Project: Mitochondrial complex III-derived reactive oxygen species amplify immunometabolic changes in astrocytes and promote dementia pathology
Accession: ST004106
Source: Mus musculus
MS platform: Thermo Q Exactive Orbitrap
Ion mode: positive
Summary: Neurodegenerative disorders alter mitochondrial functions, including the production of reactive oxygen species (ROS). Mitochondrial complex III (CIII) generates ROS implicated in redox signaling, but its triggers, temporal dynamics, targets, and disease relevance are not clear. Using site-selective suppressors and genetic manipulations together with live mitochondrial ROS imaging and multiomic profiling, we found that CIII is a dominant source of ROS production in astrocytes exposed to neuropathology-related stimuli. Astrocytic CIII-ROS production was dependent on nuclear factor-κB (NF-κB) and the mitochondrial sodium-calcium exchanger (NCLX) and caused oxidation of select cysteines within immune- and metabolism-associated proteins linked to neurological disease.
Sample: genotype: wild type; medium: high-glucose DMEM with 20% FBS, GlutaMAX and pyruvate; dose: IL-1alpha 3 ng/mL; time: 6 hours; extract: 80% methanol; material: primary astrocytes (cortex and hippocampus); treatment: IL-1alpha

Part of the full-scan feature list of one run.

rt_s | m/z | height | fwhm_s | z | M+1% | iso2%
247 | 214.087 | 1.1e5 | 20 | - | - | -
249 | 124.076 | 1.2e5 | 21 | - | - | -
249 | 199.180 | 4.8e4 | 229 | - | - | -
249 | 654.331 | 4.6e4 | 129 | - | - | -
251 | 153.078 | 2.3e5 | 18 | 1 | 9 | -
251 | 196.077 | 6.5e4 | 21 | - | - | -
253 | 154.086 | 8.9e4 | 22 | - | - | -
253 | 171.078 | 8.0e4 | 16 | - | - | -
254 | 207.081 | 1.1e5 | 9 | - | - | -
254 | 170.091 | 4.8e4 | 22 | - | - | -
254 | 170.070 | 4.4e4 | 20 | - | - | -
258 | 304.211 | 1.3e5 | 35 | - | - | -
262 | 79.029 | 2.3e5 | 315 | - | - | -
263 | 272.185 | 1.3e5 | 31 | 1 | 17 | -
266 | 148.097 | 3.0e5 | 21 | 1 | 7 | -
266 | 589.460 | 8.0e4 | 62 | 1 | 46 | -
266 | 197.103 | 5.0e4 | 167 | - | - | -
267 | 199.119 | 1.1e5 | 136 | - | - | -
267 | 459.085 | 1.1e5 | 19 | 1 | 40 | 15
267 | 117.066 | 5.8e4 | 171 | - | - | -
268 | 399.026 | 1.8e5 | 25 | 1 | 29 | -
268 | 170.096 | 1.4e5 | 332 | - | - | -
268 | 374.170 | 7.3e4 | 78 | - | - | -
268 | 500.061 | 5.3e4 | 19 | 1 | 35 | -
268 | 478.079 | 4.2e4 | 21 | - | - | -
268 | 440.053 | 3.7e4 | 23 | - | - | -
270 | 168.065 | 7.6e4 | 17 | - | - | -
271 | 459.035 | 4.6e4 | 21 | 1 | 34 | -
272 | 159.076 | 1.8e5 | 154 | - | - | -
275 | 142.086 | 5.3e4 | 28 | - | - | -
276 | 248.169 | 9.8e4 | 176 | - | - | -
283 | 165.045 | 4.3e4 | 30 | - | - | -
284 | 118.122 | 5.2e4 | 17 | - | - | -
284 | 86.023 | 4.0e4 | 145 | - | - | -
287 | 164.017 | 7.0e4 | 147 | - | - | -
289 | 222.959 | 3.8e4 | 95 | - | - | -
291 | 266.138 | 4.5e4 | 20 | - | - | -
292 | 244.154 | 1.3e5 | 23 | 1 | 14 | -
293 | 223.009 | 4.8e4 | 138 | - | - | -
296 | 240.101 | 4.9e4 | 19 | - | - | -
296 | 175.029 | 4.2e4 | 19 | - | - | -
297 | 151.061 | 7.8e4 | 23 | - | - | -
297 | 165.045 | 4.8e4 | 17 | - | - | -
299 | 283.103 | 4.6e4 | 20 | - | - | -
301 | 150.112 | 1.5e5 | 12 | - | - | -
303 | 222.007 | 4.7e4 | 95 | - | - | -
307 | 160.133 | 2.3e5 | 21 | 1 | 10 | -
307 | 176.037 | 3.8e4 | 16 | - | - | -
309 | 264.032 | 3.7e4 | 100 | - | - | -
311 | 165.045 | 7.2e4 | 32 | - | - | -
311 | 176.105 | 5.8e4 | 195 | - | - | -
313 | 251.077 | 2.1e5 | 17 | 1 | 11 | -
316 | 273.059 | 7.4e4 | 19 | - | - | -
316 | 165.043 | 4.2e4 | 53 | - | - | -
316 | 284.087 | 3.7e4 | 13 | - | - | -
317 | 325.064 | 4.3e4 | 13 | - | - | -
325 | 190.050 | 4.3e4 | 18 | - | - | -
328 | 183.076 | 1.7e5 | 14 | - | - | -
328 | 222.084 | 1.1e5 | 14 | - | - | -
329 | 200.103 | 2.9e5 | 14 | 1 | 8 | -
334 | 276.180 | 3.0e5 | 14 | 1 | 18 | -
336 | 236.095 | 8.7e4 | 13 | - | - | -
336 | 115.086 | 8.1e4 | 20 | - | - | -
336 | 286.996 | 5.7e4 | 111 | - | - | -
336 | 118.082 | 3.7e4 | 42 | - | - | -
337 | 329.989 | 4.7e4 | 101 | - | - | -
338 | 114.061 | 1.0e5 | 8 | - | - | -
341 | 210.133 | 1.5e5 | 16 | - | - | -
341 | 148.042 | 4.3e4 | 13 | - | - | -
342 | 255.093 | 4.8e4 | 12 | - | - | -
343 | 177.074 | 1.7e5 | 14 | - | - | -
343 | 152.022 | 1.5e5 | 14 | - | - | -
343 | 237.083 | 9.5e4 | 16 | - | - | -
343 | 116.082 | 7.4e4 | 14 | - | - | -
343 | 249.107 | 7.1e4 | 9 | - | - | -
343 | 228.122 | 4.5e4 | 9 | - | - | -
343 | 330.165 | 4.3e4 | 14 | - | - | -
345 | 115.063 | 3.5e5 | 14 | 1 | 8 | -
345 | 231.145 | 5.7e4 | 12 | - | - | -
345 | 166.072 | 4.5e4 | 17 | - | - | -
346 | 114.063 | 2.0e5 | 9 | - | - | -
346 | 114.070 | 1.9e5 | 13 | 1 | 14 | 14
346 | 165.044 | 8.3e4 | 52 | - | - | -
346 | 278.059 | 6.3e4 | 14 | - | - | -
347 | 114.062 | 1.4e5 | 14 | - | - | -
347 | 174.087 | 3.8e4 | 12 | - | - | -
349 | 197.128 | 1.1e5 | 14 | - | - | -
350 | 118.082 | 3.7e4 | 48 | - | - | -
353 | 329.006 | 1.4e5 | 97 | - | - | -
353 | 99.074 | 6.5e4 | 251 | - | - | -
353 | 308.025 | 5.1e4 | 66 | - | - | -
353 | 307.029 | 4.9e4 | 64 | - | - | -
354 | 267.031 | 5.1e4 | 79 | - | - | -
354 | 281.031 | 5.0e4 | 49 | 1 | 32 | -
354 | 192.101 | 3.9e4 | 29 | - | - | -
356 | 181.031 | 1.2e5 | 70 | - | - | -
356 | 208.025 | 1.0e5 | 104 | - | - | -
356 | 288.030 | 7.8e4 | 95 | - | - | -
356 | 347.004 | 6.6e4 | 65 | 1 | 37 | 28
356 | 262.977 | 6.5e4 | 110 | - | - | -
